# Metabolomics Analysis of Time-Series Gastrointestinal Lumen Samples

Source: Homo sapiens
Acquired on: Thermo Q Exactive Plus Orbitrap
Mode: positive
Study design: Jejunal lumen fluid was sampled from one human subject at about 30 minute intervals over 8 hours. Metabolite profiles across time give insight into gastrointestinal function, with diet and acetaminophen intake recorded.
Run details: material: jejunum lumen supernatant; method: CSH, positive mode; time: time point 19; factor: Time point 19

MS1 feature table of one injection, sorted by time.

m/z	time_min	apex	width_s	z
279.233	9.94	8.9e4	3	-
363.931	9.95	9.2e4	5	-
718.854	9.95	1.2e5	6	-
158.155	9.95	8.9e4	2	-
199.182	9.97	9.8e4	20	-
217.099	9.97	9.4e4	16	-
132.166	9.98	9.3e4	3	-
214.065	9.98	1.9e5	5	-
566.891	9.98	1.6e5	21	-
196.220	9.98	1.1e5	25	-
234.116	10.00	1.1e5	5	-
198.237	10.00	9.9e4	4	-
451.363	10.00	9.8e4	3	-
350.232	10.00	8.9e4	7	-
214.068	10.01	2.3e5	10	-
385.380	10.01	1.5e5	6	-
624.851	10.01	1.3e5	5	-
805.553	10.01	1.3e5	4	-
140.998	10.01	8.2e4	5	-
334.237	10.02	1.7e5	20	-
239.150	10.02	9.4e4	13	-
214.144	10.03	3.9e5	1	-
183.195	10.04	1.2e5	4	-
394.295	10.04	1.0e5	2	-
213.192	10.04	9.3e4	15	-
130.154	10.04	9.3e4	5	-
196.160	10.05	1.6e5	8	-
284.911	10.06	1.5e5	6	-
140.998	10.06	1.0e5	3	-
854.830	10.07	1.1e5	4	-
260.095	10.07	9.0e4	10	-
196.181	10.07	1.5e5	10	-
922.775	10.08	1.4e5	3	-
170.028	10.08	9.0e4	3	-
802.814	10.09	9.9e4	9	-
634.879	10.09	8.6e4	9	-
214.117	10.10	1.7e5	8	-
220.052	10.10	1.6e5	4	-
412.855	10.10	1.4e5	4	-
215.036	10.10	1.0e5	11	-
158.155	10.10	9.4e4	2	-
256.047	10.12	9.1e4	23	-
238.069	10.12	9.1e4	7	-
228.233	10.13	9.8e4	5	-
214.058	10.14	1.3e5	5	-
199.184	10.14	1.1e5	2	-
456.858	10.14	9.6e4	12	-
252.047	10.15	2.6e5	33	-
198.197	10.15	1.4e5	4	-
257.169	10.15	9.7e4	25	-
394.295	10.15	9.4e4	2	-
399.396	10.16	1.2e5	3	-
548.830	10.16	1.1e5	3	-
360.325	10.16	9.6e4	2	-
145.018	10.16	9.6e4	3	-
178.135	10.17	1.2e5	4	-
332.221	10.17	1.0e5	2	-
140.998	10.17	9.3e4	6	-
220.168	10.18	1.2e5	2	-
922.775	10.18	1.1e5	5	1
359.328	10.18	1.0e5	2	-
214.958	10.19	2.1e5	4	-
213.228	10.19	1.9e5	3	-
196.221	10.19	1.1e5	10	-
158.064	10.19	9.3e4	14	-
232.115	10.19	9.2e4	8	-
215.152	10.19	8.9e4	7	-
198.197	10.20	1.7e5	19	-
210.059	10.20	1.7e5	10	-
158.035	10.20	1.5e5	39	-
268.228	10.20	1.0e5	2	-
492.886	10.20	1.0e5	2	-
166.160	10.20	8.7e4	10	-
130.165	10.21	1.1e5	3	-
160.032	10.21	1.0e5	4	-
196.182	10.22	1.7e5	4	-
462.875	10.23	1.2e5	2	-
196.160	10.23	1.4e5	4	-
341.318	10.24	1.7e5	15	-
877.729	10.24	1.2e5	3	-
160.015	10.25	1.7e5	3	-
214.113	10.26	2.0e5	9	-
138.128	10.26	1.4e5	12	-
352.247	10.26	1.8e5	5	-
903.745	10.27	2.2e5	5	1
342.870	10.27	1.3e5	5	-
898.788	10.27	1.0e5	3	1
338.268	10.27	9.7e4	5	-
344.867	10.27	9.5e4	5	-
181.171	10.28	1.2e5	4	-
241.223	10.28	1.2e5	5	-
218.152	10.28	1.0e5	4	-
199.181	10.28	8.9e4	2	-
214.120	10.29	1.4e5	4	-
215.106	10.29	1.3e5	7	-
546.833	10.30	1.7e5	5	-
214.064	10.31	1.6e5	14	-
140.998	10.31	1.1e5	6	-
178.123	10.32	1.1e5	3	-
173.079	10.33	3.0e5	169	-
196.160	10.33	1.5e5	10	-
158.020	10.33	1.4e5	5	-
197.168	10.33	1.2e5	22	-
217.099	10.33	9.0e4	15	-
214.110	10.34	3.9e5	16	-
341.318	10.34	1.6e5	22	-
214.058	10.34	1.3e5	3	-
312.255	10.35	1.2e5	2	-
378.300	10.35	1.3e5	5	-
214.117	10.36	1.6e5	8	-
157.992	10.36	9.7e4	7	-
196.181	10.37	1.5e5	5	-
214.061	10.37	1.2e5	10	-
213.192	10.38	9.2e4	36	-
214.113	10.39	1.5e5	2	-
451.363	10.39	9.1e4	7	-
198.239	10.41	8.2e4	4	-
198.182	10.42	3.2e5	3	-
360.325	10.42	1.1e5	6	-
292.227	10.42	1.0e5	3	-
319.245	10.42	9.2e4	10	-
198.135	10.42	9.7e4	7	-
234.116	10.42	9.3e4	6	-
214.068	10.43	2.0e5	8	-
469.331	10.43	1.4e5	5	-
359.329	10.43	1.2e5	3	-
252.233	10.43	1.2e5	5	-
198.958	10.43	1.1e5	6	-
372.321	10.43	9.3e4	5	-
558.860	10.43	9.1e4	20	-
478.846	10.44	2.2e5	4	-
227.207	10.44	1.7e5	4	-
801.698	10.44	1.3e5	3	-
178.124	10.44	1.2e5	4	-
177.022	10.44	1.0e5	2	-
431.919	10.44	9.9e4	4	-
694.835	10.44	9.7e4	15	-
381.299	10.44	9.6e4	10	-
734.827	10.45	1.1e5	3	-
167.035	10.45	9.9e4	4	-
337.256	10.45	9.1e4	9	-
291.244	10.46	1.4e5	4	-
228.197	10.46	9.4e4	13	-
214.953	10.46	8.8e4	7	-
196.181	10.47	1.7e5	17	-
854.831	10.47	1.3e5	5	-
196.122	10.47	9.6e4	5	-
161.027	10.47	9.0e4	4	-
666.839	10.48	1.3e5	9	-
397.380	10.49	1.9e5	9	-
196.182	10.49	1.5e5	3	-
166.160	10.49	8.1e4	18	-
844.802	10.50	1.2e5	2	-
350.232	10.50	1.1e5	7	-
196.222	10.50	1.1e5	19	-
214.145	10.51	5.3e5	3	-
167.155	10.51	2.0e5	15	-
366.375	10.51	1.4e5	8	-
160.032	10.51	1.0e5	11	-
473.907	10.51	8.2e4	8	-
196.167	10.52	4.8e5	3	-
140.998	10.52	1.2e5	7	-
199.184	10.52	8.7e4	26	-
626.351	10.52	1.6e5	6	-
196.160	10.52	1.6e5	4	-
216.081	10.52	1.4e5	8	-
279.234	10.52	9.2e4	5	-
243.943	10.53	1.4e5	4	-
718.855	10.53	1.3e5	3	-
256.047	10.53	1.0e5	5	-
121.029	10.53	9.9e4	5	-
214.110	10.54	3.1e5	7	-
214.958	10.54	2.1e5	3	-
213.229	10.54	2.0e5	3	-
490.872	10.54	1.8e5	11	-
214.064	10.54	1.2e5	6	-
198.958	10.54	1.1e5	9	-
209.202	10.55	1.8e5	15	-
198.197	10.55	1.3e5	2	-
712.838	10.56	9.4e4	6	-
215.035	10.57	9.9e4	2	-
199.182	10.58	1.1e5	45	-
215.151	10.58	1.0e5	18	-
214.116	10.59	1.9e5	5	-
346.882	10.59	1.3e5	3	-
197.168	10.59	1.2e5	16	-
368.341	10.59	1.0e5	3	-
140.998	10.59	9.5e4	12	-
159.027	10.60	1.9e5	13	-
619.509	10.60	1.7e5	5	1
214.065	10.61	1.4e5	5	-
874.789	10.61	1.0e5	2	-
278.249	10.61	1.0e5	26	-
856.779	10.61	5.2e5	4	1
385.348	10.61	3.9e5	5	1
794.618	10.61	3.6e5	5	1
198.181	10.61	3.1e5	2	-
1167.918	10.61	2.7e5	5	1
367.338	10.61	2.3e5	5	-
799.695	10.61	2.0e5	5	-
